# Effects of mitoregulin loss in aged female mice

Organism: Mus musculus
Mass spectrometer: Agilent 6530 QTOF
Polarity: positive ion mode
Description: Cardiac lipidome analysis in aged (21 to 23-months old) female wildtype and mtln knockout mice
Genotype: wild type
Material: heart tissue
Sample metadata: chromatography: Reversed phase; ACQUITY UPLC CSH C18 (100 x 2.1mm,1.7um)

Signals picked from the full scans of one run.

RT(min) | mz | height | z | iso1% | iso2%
7.83 | 812.966 | 3.2e4 | - | - | -
7.85 | 792.558 | 7.9e6 | 1 | 51 | 15
7.85 | 1584.104 | 7.8e5 | 1 | 101 | 57
7.85 | 1602.150 | 3.7e5 | 1 | 103 | 54
7.86 | 792.774 | 4.5e5 | 1 | 55 | 14
7.86 | 794.913 | 2.5e4 | - | - | -
7.88 | 1628.161 | 6.2e4 | 1 | 99 | 49
7.88 | 1646.206 | 6.1e4 | 1 | 100 | 49
7.89 | 836.620 | 2.1e6 | 1 | 53 | 16
7.90 | 1000.564 | 3.6e4 | 1 | 77 | 43
7.93 | 832.584 | 2.4e4 | 1 | 51 | -
7.94 | 750.546 | 5.7e4 | 1 | 48 | -
7.94 | 733.622 | 2.7e4 | - | - | -
7.95 | 1578.149 | 7.3e4 | 1 | 99 | 49
7.95 | 1596.194 | 6.8e4 | 1 | 99 | 53
7.96 | 818.608 | 5.2e5 | 1 | 52 | -
7.98 | 786.605 | 7.3e6 | 1 | 50 | 14
7.98 | 786.819 | 4.5e5 | - | - | -
7.98 | 788.827 | 5.0e4 | - | - | -
7.98 | 790.606 | 3.4e4 | - | - | -
7.99 | 1572.198 | 1.5e5 | 1 | 99 | 46
8.00 | 808.585 | 1.1e5 | 1 | 46 | -
8.05 | 848.619 | 7.0e5 | 1 | 53 | 15
8.05 | 1554.146 | 5.9e4 | 1 | 102 | 47
8.08 | 768.557 | 3.5e6 | 1 | 49 | 14
8.08 | 1536.103 | 2.5e5 | 1 | 96 | 47
8.08 | 745.622 | 2.4e5 | 1 | 43 | 10
8.09 | 718.574 | 1.6e5 | 1 | 41 | -
8.09 | 790.549 | 5.8e4 | 1 | 48 | -
8.09 | 1562.114 | 3.7e4 | 1 | 84 | 42
8.11 | 794.573 | 3.0e5 | 1 | 46 | -
8.11 | 796.601 | 5.6e4 | - | - | -
8.12 | 820.623 | 3.5e5 | 1 | 51 | 14
8.12 | 748.587 | 9.2e4 | 1 | 42 | -
8.14 | 102.128 | 1.0e6 | 1 | 7 | -
8.14 | 116.143 | 2.4e5 | 1 | 8 | -
8.14 | 862.634 | 1.4e5 | 1 | 52 | 15
8.14 | 118.122 | 4.0e4 | 1 | 7 | -
8.14 | 130.159 | 2.9e4 | 1 | 10 | -
8.15 | 858.598 | 3.5e4 | 1 | 50 | 19
8.17 | 836.620 | 1.4e6 | 1 | 54 | 16
8.17 | 774.603 | 1.3e5 | 1 | 47 | -
8.17 | 537.537 | 9.9e4 | 1 | 35 | 7
8.17 | 624.641 | 4.7e4 | 1 | 41 | 9
8.17 | 638.657 | 4.6e4 | 1 | 47 | 10
8.19 | 812.620 | 6.4e5 | 1 | 49 | 13
8.19 | 745.573 | 1.8e5 | - | - | -
8.19 | 720.592 | 1.6e5 | 1 | 42 | 11
8.19 | 1199.983 | 5.4e4 | 1 | 84 | 35
8.19 | 771.635 | 5.1e4 | - | - | -
8.21 | 1520.107 | 2.6e4 | 1 | 99 | 50
8.22 | 736.545 | 1.8e5 | 1 | 47 | 12
8.24 | 680.483 | 4.1e6 | 1 | 47 | 12
8.24 | 1342.932 | 3.8e6 | 1 | 94 | 47
8.24 | 750.562 | 3.7e6 | 1 | 53 | 16
8.24 | 663.457 | 3.0e6 | 1 | 47 | 12
8.24 | 776.563 | 2.1e6 | 1 | 50 | -
8.24 | 778.581 | 4.6e5 | 1 | 33 | 15
8.24 | 680.684 | 2.3e5 | - | - | -
8.24 | 1325.903 | 1.5e5 | 1 | 94 | 40
8.24 | 1439.008 | 1.3e5 | 1 | 96 | 46
8.24 | 1552.114 | 9.1e4 | 1 | 99 | 48
8.24 | 1347.909 | 4.9e4 | - | - | -
8.25 | 764.578 | 3.8e6 | 1 | 54 | 16
8.26 | 1413.006 | 6.9e4 | 1 | 101 | 49
8.26 | 634.541 | 3.1e4 | 1 | 44 | 12
8.27 | 802.577 | 6.0e4 | 1 | 49 | 15
8.28 | 806.571 | 1.0e5 | 1 | 48 | -
8.28 | 1348.890 | 3.2e4 | - | - | -
8.30 | 824.618 | 1.0e5 | 1 | 50 | 14
8.31 | 746.607 | 2.1e5 | 1 | 42 | 11
8.31 | 708.512 | 3.6e4 | 1 | 44 | 12
8.31 | 798.548 | 2.7e4 | 1 | 49 | -
8.34 | 685.437 | 6.6e4 | 1 | 42 | 10
8.39 | 796.614 | 9.0e4 | 1 | 44 | -
8.40 | 822.635 | 3.7e4 | 1 | 49 | -
8.41 | 794.574 | 3.1e5 | 1 | 47 | -
8.41 | 800.617 | 7.9e4 | 1 | 47 | 15
8.41 | 816.554 | 2.6e4 | 1 | 49 | -
8.43 | 658.542 | 7.6e4 | 1 | 45 | 15
8.46 | 838.635 | 3.1e5 | 1 | 51 | 14
8.46 | 862.635 | 2.8e5 | 1 | 53 | 16
8.46 | 702.544 | 2.7e4 | 1 | 44 | -
8.48 | 752.562 | 2.7e5 | 1 | 43 | 11
8.50 | 684.557 | 4.4e4 | 1 | 48 | 13
8.51 | 772.623 | 1.1e5 | 1 | 46 | -
8.52 | 759.641 | 1.8e6 | 1 | 49 | 13
8.52 | 782.611 | 5.1e4 | - | - | -
8.52 | 786.632 | 3.8e4 | - | - | -
8.53 | 729.427 | 1.4e5 | 1 | 62 | 34
8.53 | 781.620 | 9.2e4 | - | - | -
8.54 | 762.605 | 1.1e6 | 1 | 48 | 19
8.54 | 784.585 | 4.1e4 | - | - | -
8.63 | 788.619 | 3.8e6 | 1 | 50 | 14
8.63 | 1576.224 | 5.7e4 | 1 | 96 | 48
8.63 | 741.555 | 4.1e4 | 1 | 48 | 39
8.64 | 811.664 | 3.0e5 | 1 | 49 | 12
8.65 | 728.560 | 8.5e4 | 1 | 45 | 12
8.66 | 785.655 | 3.7e5 | 1 | 50 | 13
8.66 | 810.600 | 1.6e5 | - | - | -
8.69 | 796.589 | 3.0e4 | - | - | -
8.70 | 807.621 | 2.6e4 | 1 | 52 | 24
8.75 | 814.634 | 2.4e5 | 1 | 48 | 13
8.82 | 588.533 | 2.6e4 | 1 | 39 | 9
8.88 | 615.499 | 5.6e4 | 1 | 40 | 9
8.88 | 746.573 | 4.1e4 | 1 | 46 | 13
8.88 | 610.542 | 4.0e4 | 1 | 40 | 10
8.95 | 636.557 | 9.5e4 | 1 | 40 | 9
8.95 | 641.513 | 9.1e4 | 1 | 41 | 10
8.96 | 657.486 | 2.9e4 | 1 | 41 | 18
8.97 | 773.654 | 1.5e5 | 1 | 46 | 12
8.97 | 795.634 | 2.6e4 | 1 | 53 | 17
9.07 | 802.634 | 3.3e4 | 1 | 48 | -
9.10 | 804.594 | 2.0e5 | 1 | 50 | 20
9.10 | 799.670 | 8.8e4 | 1 | 49 | 13
9.10 | 748.623 | 5.5e4 | 1 | 44 | -
9.10 | 826.575 | 3.0e4 | 1 | 50 | 21
9.11 | 565.569 | 3.4e5 | 1 | 38 | 7
9.11 | 666.689 | 2.6e5 | 1 | 45 | 10
9.11 | 652.674 | 2.6e5 | 1 | 43 | 10
9.14 | 587.550 | 3.3e4 | 1 | 40 | 9
9.29 | 691.528 | 5.2e4 | 1 | 45 | 12
9.30 | 686.572 | 2.9e4 | 1 | 46 | 14
9.35 | 835.665 | 1.2e5 | 1 | 49 | 13
9.36 | 780.591 | 2.5e4 | 1 | 49 | -
9.37 | 813.688 | 9.4e5 | 1 | 54 | 14
9.40 | 787.672 | 1.5e6 | 1 | 53 | 14
9.40 | 548.504 | 5.7e4 | 1 | 37 | 8
9.41 | 790.649 | 8.1e4 | - | - | -
9.41 | 791.640 | 3.2e4 | - | - | -
9.42 | 809.652 | 1.6e5 | 1 | 51 | 13
9.43 | 816.653 | 1.5e5 | 1 | 47 | 13
9.53 | 1212.722 | 3.9e4 | 1 | 95 | 61
9.53 | 1142.644 | 3.2e4 | 1 | 92 | 59
9.54 | 617.512 | 3.2e4 | 1 | 43 | 10
9.57 | 667.529 | 1.5e5 | 1 | 42 | 10
9.57 | 662.573 | 1.3e5 | 1 | 42 | 10
9.57 | 683.502 | 3.7e4 | 1 | 43 | 20
9.59 | 769.586 | 3.5e4 | 1 | 50 | 44
9.65 | 643.529 | 3.1e4 | - | - | -
9.70 | 616.565 | 4.1e4 | 1 | 41 | 10
9.70 | 594.583 | 3.6e4 | 1 | 40 | 10
9.73 | 1059.649 | 1.8e5 | 1 | 70 | 24
9.75 | 638.573 | 2.7e4 | 1 | 45 | 10
9.76 | 570.444 | 7.6e4 | 1 | 38 | 7
9.81 | 620.598 | 2.8e4 | 1 | 47 | 11
9.82 | 642.580 | 3.6e4 | - | - | -
9.84 | 801.686 | 2.2e5 | 1 | 50 | 12
9.84 | 823.667 | 3.8e4 | 1 | 51 | 14
10.00 | 593.600 | 8.3e4 | 1 | 42 | 9
10.00 | 694.720 | 6.2e4 | 1 | 46 | 11
10.00 | 680.704 | 5.9e4 | 1 | 48 | 11
10.00 | 615.581 | 3.0e4 | 1 | 45 | 10
10.25 | 815.703 | 2.6e5 | 1 | 50 | 13
10.25 | 837.684 | 5.5e4 | 1 | 50 | 13
10.37 | 118.086 | 2.7e4 | - | - | -
10.43 | 647.463 | 2.2e7 | 1 | 52 | 13
10.49 | 744.593 | 3.6e4 | 1 | 54 | 17
10.53 | 622.615 | 8.4e4 | 1 | 43 | 10
10.53 | 709.719 | 2.5e4 | 1 | 51 | 13
10.56 | 644.597 | 4.0e4 | 1 | 42 | 12
10.59 | 809.486 | 1.0e5 | 1 | 55 | 18
10.94 | 658.612 | 2.5e4 | 1 | 45 | 10
11.07 | 814.675 | 2.2e6 | 1 | 61 | 19
11.07 | 835.602 | 5.8e4 | 1 | 57 | 23
11.08 | 819.628 | 6.3e4 | 1 | 54 | 17
11.33 | 672.627 | 3.3e4 | 1 | 46 | 12
11.64 | 1563.006 | 8.6e4 | 1 | 99 | 49
11.64 | 840.686 | 4.1e4 | 1 | 61 | 21
11.65 | 812.659 | 6.2e6 | 1 | 60 | 19
11.65 | 795.632 | 4.6e5 | 1 | 59 | 17
11.65 | 882.736 | 2.8e5 | 1 | 64 | 20
11.65 | 814.889 | 6.3e4 | - | - | -
11.65 | 197.081 | 5.9e4 | 1 | 11 | 1
11.65 | 815.012 | 2.6e4 | - | - | -
11.65 | 868.718 | 2.5e4 | 1 | 64 | 21
11.66 | 896.750 | 8.5e4 | 1 | 64 | 22
11.67 | 817.614 | 4.5e5 | 1 | 58 | 16
11.67 | 833.586 | 5.8e4 | 1 | 70 | 29
11.86 | 1040.771 | 3.8e4 | 1 | 75 | 29
11.91 | 1515.011 | 4.6e5 | 1 | 96 | 47
11.91 | 1497.982 | 6.5e4 | 1 | 101 | 46
11.92 | 1519.968 | 5.0e4 | 1 | 90 | 43
11.93 | 828.687 | 2.7e4 | 1 | 62 | 19
11.96 | 687.677 | 6.3e4 | 1 | 49 | 12
11.96 | 774.782 | 4.0e4 | 1 | 54 | 16
11.96 | 788.797 | 3.2e4 | 1 | 54 | 15
12.09 | 1042.785 | 3.7e4 | 1 | 75 | 30
12.14 | 882.736 | 3.8e5 | 1 | 64 | 19
12.19 | 1467.010 | 7.7e5 | 1 | 94 | 45
12.19 | 1449.981 | 1.4e5 | 1 | 87 | 39
12.19 | 1471.966 | 1.2e5 | 1 | 86 | 40
12.20 | 942.756 | 8.2e4 | 1 | 64 | -
12.23 | 798.677 | 7.3e4 | 1 | 56 | 16
12.25 | 992.774 | 4.8e5 | 1 | 72 | 25
12.25 | 1062.849 | 4.3e4 | 1 | 79 | 34
12.28 | 997.728 | 3.5e4 | 1 | 71 | 26
12.31 | 1493.022 | 6.0e4 | 1 | 89 | 41
12.32 | 1517.024 | 1.4e5 | 1 | 95 | 42
12.32 | 1044.801 | 2.5e4 | 1 | 72 | 32
